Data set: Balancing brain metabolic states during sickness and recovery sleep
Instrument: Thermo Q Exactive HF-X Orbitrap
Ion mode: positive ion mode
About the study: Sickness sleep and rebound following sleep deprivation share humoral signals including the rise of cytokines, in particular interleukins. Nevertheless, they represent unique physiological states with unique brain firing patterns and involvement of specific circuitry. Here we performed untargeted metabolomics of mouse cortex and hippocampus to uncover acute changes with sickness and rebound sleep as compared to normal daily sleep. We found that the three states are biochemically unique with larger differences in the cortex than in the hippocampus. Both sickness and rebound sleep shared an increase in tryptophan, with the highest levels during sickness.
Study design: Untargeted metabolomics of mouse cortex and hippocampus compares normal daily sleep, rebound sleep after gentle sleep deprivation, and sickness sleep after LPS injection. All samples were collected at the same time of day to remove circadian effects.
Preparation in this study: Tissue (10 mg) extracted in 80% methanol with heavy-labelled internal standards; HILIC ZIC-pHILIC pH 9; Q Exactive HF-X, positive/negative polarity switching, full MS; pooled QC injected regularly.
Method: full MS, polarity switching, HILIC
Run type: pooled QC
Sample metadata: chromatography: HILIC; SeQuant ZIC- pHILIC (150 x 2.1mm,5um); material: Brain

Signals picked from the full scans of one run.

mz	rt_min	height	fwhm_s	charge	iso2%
544.3389	2.90	1.3e6	9	-	-
115.0865	2.90	1.3e6	8	-	-
480.3077	2.90	1.2e6	9	-	-
181.1078	2.90	1.1e6	7	-	-
217.1191	2.90	1.1e6	7	-	-
71.0601	2.90	9.9e5	9	-	-
179.0926	2.90	9.8e5	10	-	-
502.2921	2.90	9.8e5	15	-	-
117.0657	2.90	8.8e5	8	-	-
87.0553	2.90	8.6e5	18	-	-
152.0819	2.90	7.6e5	20	-	-
111.0553	2.90	7.5e5	20	-	-
82.0651	2.90	5.9e5	7	-	-
231.1234	2.90	5.6e5	8	-	-
372.3102	2.92	5.3e6	4	-	-
130.0862	2.92	4.7e6	10	-	-
454.2920	2.92	2.9e6	6	-	-
196.0637	2.92	2.9e6	3	-	-
146.1174	2.92	2.9e6	6	-	-
176.0376	2.92	2.6e6	4	-	-
378.0705	2.92	2.5e6	4	-	-
494.3236	2.92	2.2e6	6	-	-
361.0441	2.92	1.4e6	6	-	-
228.1230	2.92	1.2e6	6	-	-
520.3392	2.92	1.2e6	3	-	-
398.3258	2.92	1.2e6	8	-	-
244.2270	2.92	6.7e5	6	-	-
122.0964	2.92	6.3e5	30	-	-
246.1869	2.92	6.2e5	9	-	-
792.5534	2.92	5.6e5	7	-	-
310.2219	2.92	4.9e5	8	-	-
142.0863	2.92	4.7e5	12	-	-
400.2439	2.92	4.3e5	15	-	-
111.0804	2.92	4.2e5	21	-	-
200.1644	2.92	4.1e5	15	-	-
209.1019	2.94	5.5e6	4	-	-
323.1695	2.94	5.4e6	7	-	-
202.1888	2.94	4.3e6	6	-	-
80.0494	2.94	4.1e6	4	-	-
310.1772	2.94	3.3e6	6	-	-
